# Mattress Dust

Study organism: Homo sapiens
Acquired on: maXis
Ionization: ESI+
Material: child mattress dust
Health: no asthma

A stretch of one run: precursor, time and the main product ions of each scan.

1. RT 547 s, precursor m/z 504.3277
133.0863 (9), 144.0766 (6), 166.0894 (4), 177.1129 (8), 188.1016 (4), 289.1611 (3), 333.1846 (5), 377.2143 (5), 504.3279 (100)

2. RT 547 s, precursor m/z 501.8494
124.0809 (19), 133.0867 (100), 144.0828 (25), 166.0909 (36), 177.1120 (35), 333.1914 (56), 377.2137 (27), 419.2264 (21)

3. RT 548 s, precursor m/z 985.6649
427.2018 (5), 985.6633 (100)

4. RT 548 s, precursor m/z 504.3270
177.1098 (6), 333.1883 (5), 377.2208 (4), 504.3254 (100)

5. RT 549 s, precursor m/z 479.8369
133.0870 (100), 144.0777 (30), 162.9944 (32), 166.0909 (35), 177.1106 (80), 188.1069 (30), 289.1610 (29), 377.2145 (66)

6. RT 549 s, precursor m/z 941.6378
427.2068 (7), 941.6370 (100)

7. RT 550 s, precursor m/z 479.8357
133.0869 (97), 144.0769 (100), 177.1126 (53), 289.1665 (39), 333.1849 (50), 377.2195 (60), 437.2331 (41)

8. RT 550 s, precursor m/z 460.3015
133.0866 (9), 177.1127 (9), 221.1396 (5), 333.1892 (8), 460.2997 (100)

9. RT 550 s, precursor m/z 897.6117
177.1126 (2), 897.6100 (100)

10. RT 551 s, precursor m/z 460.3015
144.0759 (7), 221.1413 (6), 333.1878 (7), 377.2148 (6), 460.3009 (100)

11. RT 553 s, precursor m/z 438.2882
191.1770 (15), 203.1808 (21), 438.2871 (100)

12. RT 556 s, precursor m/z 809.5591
177.1095 (1), 809.5575 (100)

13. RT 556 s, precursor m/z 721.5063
133.0867 (2), 721.5056 (100)

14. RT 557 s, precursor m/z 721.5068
177.1105 (1), 721.5065 (100)

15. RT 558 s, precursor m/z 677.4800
677.4806 (100)

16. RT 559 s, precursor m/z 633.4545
633.4561 (100)

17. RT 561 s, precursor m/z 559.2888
142.9388 (2), 239.0800 (1), 439.3397 (10), 440.3426 (2), 441.3468 (1), 455.3381 (1), 479.3299 (2), 480.3335 (1), 559.2894 (100)

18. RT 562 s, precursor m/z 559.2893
142.9391 (3), 239.0902 (1), 391.2747 (1), 435.3021 (1), 439.3391 (7), 440.3435 (2), 441.3401 (1), 455.3325 (1), 471.2391 (1), 479.3285 (4), 480.3341 (1), 557.3915 (1), 559.2899 (100)

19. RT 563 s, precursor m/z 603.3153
483.3657 (7), 484.3632 (3), 499.3628 (1), 523.3579 (2), 524.3611 (1), 603.3151 (100)

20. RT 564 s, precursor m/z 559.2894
133.0854 (3), 142.9385 (5), 439.3412 (9), 479.3334 (4), 501.3773 (5), 559.2885 (100)

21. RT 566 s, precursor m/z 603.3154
142.9388 (2), 483.3673 (9), 484.3658 (3), 523.3566 (3), 599.8895 (5), 600.3918 (3), 603.3140 (100)

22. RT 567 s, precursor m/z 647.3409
527.3871 (7), 567.3773 (2), 647.3411 (100)

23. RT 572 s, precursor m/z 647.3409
527.3887 (5), 528.3917 (1), 567.3813 (2), 647.3398 (100)

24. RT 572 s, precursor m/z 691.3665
325.2733 (1), 571.4153 (4), 572.4167 (1), 691.3660 (100)

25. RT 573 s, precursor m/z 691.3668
571.4161 (3), 572.4240 (2), 691.3672 (100)

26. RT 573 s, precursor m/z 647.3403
527.3944 (7), 647.3385 (100)

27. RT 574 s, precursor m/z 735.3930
184.0719 (3), 379.2815 (5), 615.4417 (2), 735.3915 (100)

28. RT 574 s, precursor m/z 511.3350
133.0865 (7), 144.0779 (11), 177.1126 (8), 377.2197 (5), 511.3322 (100)

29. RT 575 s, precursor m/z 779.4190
369.3006 (13), 370.2941 (5), 679.4745 (4), 779.4171 (100)

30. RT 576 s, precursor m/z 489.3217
133.0877 (6), 144.0777 (8), 177.1094 (6), 333.1859 (5), 377.2130 (6), 489.3221 (100)

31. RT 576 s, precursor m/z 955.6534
177.1118 (4), 955.6541 (100)

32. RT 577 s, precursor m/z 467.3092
133.0895 (8), 144.0752 (8), 467.3092 (100)

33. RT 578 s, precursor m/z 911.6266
133.0876 (3), 911.6273 (100)

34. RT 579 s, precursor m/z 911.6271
911.6286 (100)

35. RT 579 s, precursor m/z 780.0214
133.0879 (100), 144.0763 (48), 166.0907 (44), 177.1133 (87), 221.1362 (37), 232.1292 (38), 333.1847 (37), 357.3385 (35), 377.2146 (41)

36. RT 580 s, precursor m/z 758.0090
102.0669 (12), 131.0694 (11), 133.0872 (35), 144.0782 (28), 166.0904 (23), 177.1137 (41), 184.0742 (100), 188.1017 (12), 199.0984 (10), 210.1200 (11), 221.1409 (13), 232.1291 (11), 333.1924 (16), 457.3323 (10)

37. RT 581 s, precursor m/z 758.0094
133.0866 (43), 144.0771 (18), 166.0907 (17), 177.1122 (27), 178.1173 (9), 184.0742 (100), 188.1015 (14), 210.1145 (11), 221.1380 (12), 265.1684 (8), 333.1878 (9), 377.2200 (8), 421.2408 (13), 758.0061 (9)

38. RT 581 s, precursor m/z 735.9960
133.0853 (90), 134.0892 (21), 144.0770 (84), 166.0904 (81), 177.1126 (100), 188.1045 (33), 199.1266 (24), 210.1156 (37), 221.1378 (33), 232.1293 (21), 333.1900 (45), 377.2149 (61), 421.2426 (32), 735.9872 (29)

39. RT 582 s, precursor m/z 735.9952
102.0678 (15), 133.0863 (100), 144.0762 (55), 155.1004 (16), 166.0902 (44), 175.0935 (14), 177.1119 (85), 188.1052 (24), 210.1151 (22), 221.1398 (20), 243.1225 (15), 333.1868 (41), 377.2145 (25), 421.2427 (14)

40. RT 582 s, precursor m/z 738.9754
133.0869 (5), 144.0771 (5), 166.0909 (5), 177.1129 (5), 188.1010 (3), 221.1342 (2), 232.1246 (3), 333.1872 (2), 377.2144 (4), 421.2353 (2), 735.5209 (47), 736.5242 (54), 738.9728 (100)

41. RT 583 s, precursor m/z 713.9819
124.0816 (21), 133.0866 (100), 144.0773 (98), 166.0893 (44), 177.1114 (72), 188.1047 (35), 210.1174 (33), 221.1398 (21), 289.1617 (18), 313.3105 (20), 333.1886 (26), 377.2144 (44), 421.2429 (41), 713.9800 (18)

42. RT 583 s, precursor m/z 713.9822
133.0863 (98), 134.0879 (14), 144.0768 (43), 166.0903 (42), 177.1119 (100), 188.1027 (23), 210.1179 (16), 221.1370 (33), 232.1292 (15), 331.1715 (14), 333.1895 (25), 375.1997 (18), 377.2134 (34), 419.2241 (21)

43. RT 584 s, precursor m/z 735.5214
133.0869 (2), 144.0768 (1), 166.0907 (2), 177.1141 (2), 184.0734 (2), 188.1028 (1), 210.1125 (1), 694.4484 (2), 694.9527 (1), 695.4415 (2), 735.5196 (100)

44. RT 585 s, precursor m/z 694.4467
133.0863 (5), 144.0771 (3), 166.0897 (4), 177.1135 (4), 188.1042 (3), 210.1174 (1), 333.1859 (3), 377.2144 (2), 691.4955 (48), 692.4988 (33), 694.4462 (100)

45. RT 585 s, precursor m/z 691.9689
133.0867 (100), 144.0775 (57), 155.1013 (15), 166.0900 (55), 177.1127 (84), 178.1159 (21), 188.1048 (32), 221.1383 (30), 289.1614 (19), 333.1865 (31), 375.2024 (17), 377.2113 (45), 421.2433 (30), 457.3105 (16)

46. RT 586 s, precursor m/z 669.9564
102.0661 (14), 133.0855 (100), 144.0772 (42), 155.0993 (13), 166.0894 (41), 177.1125 (66), 188.1051 (29), 210.1162 (18), 221.1385 (30), 311.2948 (24), 333.1887 (26), 377.2153 (25), 421.2435 (21), 485.3416 (13)

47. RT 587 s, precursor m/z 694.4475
691.4966 (100), 692.4999 (54), 694.4476 (24)

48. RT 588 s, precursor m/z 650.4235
133.0870 (4), 144.0773 (2), 166.0900 (2), 177.1131 (3), 377.2148 (2), 647.4706 (51), 648.4728 (33), 650.4213 (100)

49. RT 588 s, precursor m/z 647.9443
133.0866 (100), 144.0770 (65), 155.0999 (19), 166.0899 (53), 177.1135 (99), 188.1046 (33), 210.1151 (17), 221.1380 (29), 265.1639 (16), 289.1632 (23), 333.1902 (22), 377.2120 (32), 421.2433 (18), 443.2939 (20)

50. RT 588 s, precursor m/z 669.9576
133.0857 (100), 144.0775 (31), 166.0888 (51), 177.1123 (69), 188.1030 (27), 210.1177 (13), 221.1402 (29), 283.2656 (67), 311.2970 (41), 312.2957 (21), 377.2138 (32), 378.2168 (15), 421.2434 (30), 667.6360 (14)

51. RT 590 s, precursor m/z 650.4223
647.4706 (100), 648.4744 (69), 650.4211 (59)

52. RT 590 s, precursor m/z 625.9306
133.0870 (100), 144.0768 (71), 166.0907 (43), 177.1121 (66), 188.1025 (23), 210.1151 (17), 221.1387 (28), 283.2637 (41), 300.7303 (17), 333.1893 (39), 377.2137 (47), 419.2249 (19), 421.2427 (28), 471.3338 (17)

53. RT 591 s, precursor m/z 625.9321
117.0939 (15), 133.0866 (100), 144.0777 (52), 166.0905 (38), 177.1143 (67), 188.1037 (24), 221.1400 (26), 283.2625 (45), 333.1886 (34), 375.2017 (13), 377.2126 (22), 419.2240 (12), 421.2443 (21), 613.3383 (13)

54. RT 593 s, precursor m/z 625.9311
133.0870 (82), 144.0778 (49), 166.0905 (43), 177.1127 (59), 178.1168 (29), 188.1076 (31), 210.1161 (39), 221.1352 (37), 283.2639 (100), 333.1827 (36), 377.2167 (42)

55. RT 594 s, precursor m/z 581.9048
102.0665 (21), 133.0860 (100), 134.0885 (20), 144.0783 (69), 166.0915 (32), 177.1125 (76), 188.1026 (22), 210.1174 (20), 221.1396 (47), 283.2639 (36), 333.1886 (38), 377.2174 (36), 421.2375 (25), 569.3105 (28)

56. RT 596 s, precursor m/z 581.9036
102.0687 (34), 133.0855 (100), 144.0782 (59), 166.0920 (32), 177.1104 (78), 188.1013 (38), 210.1212 (28), 221.1400 (29), 225.2558 (31), 333.1884 (48), 377.2162 (48), 421.2407 (26), 457.3126 (29), 569.3054 (33)

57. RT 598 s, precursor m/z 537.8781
102.0690 (21), 133.0858 (100), 144.0766 (50), 166.0907 (26), 177.1118 (78), 221.1386 (33), 333.1890 (30), 377.2170 (34), 421.2393 (24), 479.3460 (60), 480.3494 (39), 497.2771 (32), 525.2819 (35), 535.2629 (22)

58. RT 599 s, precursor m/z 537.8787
102.0673 (27), 133.0870 (100), 144.0764 (55), 166.0902 (41), 177.1128 (76), 178.1144 (25), 221.1389 (35), 333.1854 (38), 377.2133 (62), 419.2214 (31), 421.2426 (24), 479.3486 (98), 480.3544 (40), 525.2854 (28)

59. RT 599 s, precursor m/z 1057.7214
133.0844 (4), 134.0918 (2), 1053.7615 (3), 1054.7773 (3), 1057.7212 (100)

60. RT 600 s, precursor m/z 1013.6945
133.0844 (3), 134.0870 (2), 177.1128 (3), 221.1420 (1), 313.3063 (2), 1009.7443 (3), 1010.7471 (4), 1011.7319 (2), 1013.6953 (100)

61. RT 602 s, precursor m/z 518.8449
144.0773 (10), 166.0895 (8), 177.1133 (10), 377.2161 (7), 515.3865 (9), 516.3943 (43), 518.8454 (100)

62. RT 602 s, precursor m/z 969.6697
133.0857 (4), 177.1131 (3), 966.7175 (3), 969.6689 (100)

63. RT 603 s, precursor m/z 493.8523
102.0659 (28), 124.0808 (19), 133.0863 (100), 144.0773 (56), 166.0926 (35), 177.1145 (78), 221.1388 (18), 377.2173 (43), 421.2477 (20), 481.2633 (27)

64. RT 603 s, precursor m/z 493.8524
133.0875 (100), 144.0760 (48), 155.1031 (31), 166.0918 (51), 177.1136 (63), 217.1016 (31), 221.1364 (25), 333.1886 (52), 377.2173 (41), 421.2450 (47), 481.2711 (66)

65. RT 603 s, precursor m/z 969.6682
117.0886 (2), 133.0881 (2), 177.1099 (3), 965.7094 (2), 969.6675 (100)

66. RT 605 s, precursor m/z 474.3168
133.0867 (5), 144.0764 (7), 177.1117 (6), 221.1382 (4), 333.1842 (7), 377.2159 (5), 437.2371 (5), 471.3654 (30), 472.3675 (15), 474.3173 (100)

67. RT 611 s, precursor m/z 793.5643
177.1109 (1), 793.5640 (100)

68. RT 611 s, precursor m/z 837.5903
133.0847 (4), 837.5903 (100)

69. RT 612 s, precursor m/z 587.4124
312.2523 (5), 587.4126 (100)

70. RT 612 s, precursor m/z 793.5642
790.6104 (1), 793.5624 (100)

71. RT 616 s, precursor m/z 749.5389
749.4014 (4), 749.5385 (100)

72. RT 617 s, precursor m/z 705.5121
133.0858 (1), 705.5125 (100)

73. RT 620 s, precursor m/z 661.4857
311.2956 (2), 661.4866 (100)

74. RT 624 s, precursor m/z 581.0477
124.0828 (20), 133.0868 (33), 144.0776 (100), 166.0917 (37), 177.1112 (54), 188.1041 (26), 210.1157 (19), 221.1377 (19), 333.1871 (19), 377.2141 (40), 421.2382 (24), 507.2726 (21), 513.3795 (25), 569.3154 (25)

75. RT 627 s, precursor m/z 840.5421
133.0852 (9), 144.0788 (6), 166.0897 (5), 177.1156 (9), 188.1042 (2), 221.1390 (3), 377.2136 (2), 838.0580 (3), 838.5649 (4), 840.5414 (100)

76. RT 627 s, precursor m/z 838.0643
133.0858 (100), 144.0764 (47), 157.0886 (26), 166.0898 (29), 177.1127 (77), 188.1068 (50), 210.1158 (36), 221.1404 (22), 232.1276 (25), 377.2145 (19), 421.2355 (40), 835.5997 (24), 838.0575 (32)

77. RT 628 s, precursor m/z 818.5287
111.1189 (2), 133.0863 (7), 144.0778 (12), 166.0905 (5), 177.1118 (5), 188.1033 (4), 210.1166 (4), 221.1418 (2), 333.1892 (3), 377.2152 (4), 421.2398 (2), 816.0480 (2), 816.5560 (4), 818.5278 (100)

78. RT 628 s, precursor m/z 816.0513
117.0936 (16), 133.0867 (86), 144.0765 (43), 166.0900 (44), 177.1127 (100), 184.0738 (15), 188.1030 (43), 210.1144 (30), 221.1396 (25), 232.1288 (17), 333.1873 (15), 341.3364 (20), 377.2126 (37), 816.0450 (29)

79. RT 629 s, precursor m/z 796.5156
117.0921 (2), 133.0865 (6), 144.0776 (6), 166.0907 (6), 177.1122 (4), 188.1042 (3), 221.1400 (1), 232.1293 (1), 333.1887 (3), 377.2149 (2), 421.2398 (2), 794.0376 (2), 794.5385 (3), 796.5142 (100)

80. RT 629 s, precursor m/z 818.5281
133.0858 (5), 134.0919 (2), 144.0759 (5), 166.0917 (6), 177.1115 (7), 184.0767 (2), 188.1055 (4), 210.1158 (2), 283.1837 (2), 377.2151 (3), 816.0367 (3), 816.5506 (2), 818.5282 (100)

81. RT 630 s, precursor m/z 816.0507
133.0878 (100), 134.0914 (19), 144.0776 (50), 161.1198 (26), 166.0912 (31), 177.1125 (70), 188.1039 (35), 210.1151 (19), 221.1410 (27), 232.1286 (19), 421.2355 (25), 774.9970 (24), 813.6328 (25), 816.0476 (23)

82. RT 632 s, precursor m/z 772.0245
117.0909 (14), 133.0860 (100), 144.0772 (63), 166.0891 (56), 177.1123 (79), 188.1045 (23), 210.1151 (27), 221.1375 (34), 309.1866 (16), 333.1888 (23), 377.2153 (27), 421.2397 (26), 499.3558 (16), 772.0219 (16)

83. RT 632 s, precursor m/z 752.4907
133.0861 (5), 144.0775 (5), 166.0895 (4), 177.1129 (4), 178.1152 (1), 188.1030 (4), 221.1367 (2), 232.1296 (1), 333.1874 (2), 377.2149 (3), 463.2530 (2), 701.3905 (1), 750.5067 (1), 752.4882 (100)

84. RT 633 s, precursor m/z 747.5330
124.0822 (18), 133.0865 (100), 144.0779 (54), 155.0989 (19), 166.0902 (44), 177.1123 (72), 188.1039 (23), 210.1177 (15), 221.1391 (22), 254.1396 (14), 265.1634 (11), 333.1874 (21), 377.2126 (25), 421.2415 (19)

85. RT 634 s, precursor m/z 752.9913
133.0871 (5), 144.0765 (3), 166.0896 (3), 177.1128 (3), 188.1048 (2), 210.1176 (1), 221.1365 (1), 232.1275 (1), 333.1886 (2), 377.2145 (3), 421.2411 (2), 745.4091 (1), 750.5120 (1), 752.9902 (100)

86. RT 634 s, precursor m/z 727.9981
124.0802 (15), 133.0865 (92), 144.0773 (63), 155.0989 (21), 166.0903 (84), 177.1121 (100), 188.1038 (48), 210.1154 (48), 221.1402 (36), 232.1306 (19), 333.1855 (35), 377.2153 (36), 421.2405 (36), 507.2777 (17)

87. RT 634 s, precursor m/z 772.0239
133.0867 (100), 144.0775 (96), 166.0911 (62), 177.1129 (71), 184.0728 (35), 188.1059 (30), 210.1143 (31), 221.1363 (54), 232.1297 (34), 377.2132 (24), 421.2411 (48), 730.4714 (74), 730.9714 (31), 772.0224 (23)

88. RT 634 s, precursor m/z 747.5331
133.0862 (100), 144.0769 (55), 155.0972 (12), 166.0904 (49), 177.1123 (62), 188.1028 (28), 210.1162 (18), 219.1230 (12), 221.1384 (24), 232.1284 (15), 265.1669 (11), 333.1879 (27), 377.2109 (27), 421.2422 (17)

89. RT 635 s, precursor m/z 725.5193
102.0672 (16), 117.0915 (13), 133.0864 (100), 144.0766 (61), 166.0896 (56), 177.1132 (86), 188.1023 (32), 199.1264 (21), 210.1145 (19), 221.1383 (34), 333.1890 (21), 358.2678 (12), 377.2125 (37), 421.2417 (18)

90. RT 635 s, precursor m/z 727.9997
133.0867 (100), 144.0780 (56), 166.0911 (51), 177.1131 (94), 188.1039 (35), 210.1166 (26), 221.1375 (25), 265.1654 (15), 333.1883 (27), 377.2142 (36), 419.2277 (16), 421.2442 (29), 613.3441 (13), 727.9912 (14)

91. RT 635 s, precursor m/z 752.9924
133.0861 (4), 144.0764 (6), 166.0898 (6), 177.1110 (7), 188.1030 (3), 333.1866 (3), 358.2646 (2), 377.2159 (3), 421.2457 (2), 708.4560 (2), 708.9661 (2), 709.4715 (2), 750.5106 (3), 752.9905 (100)
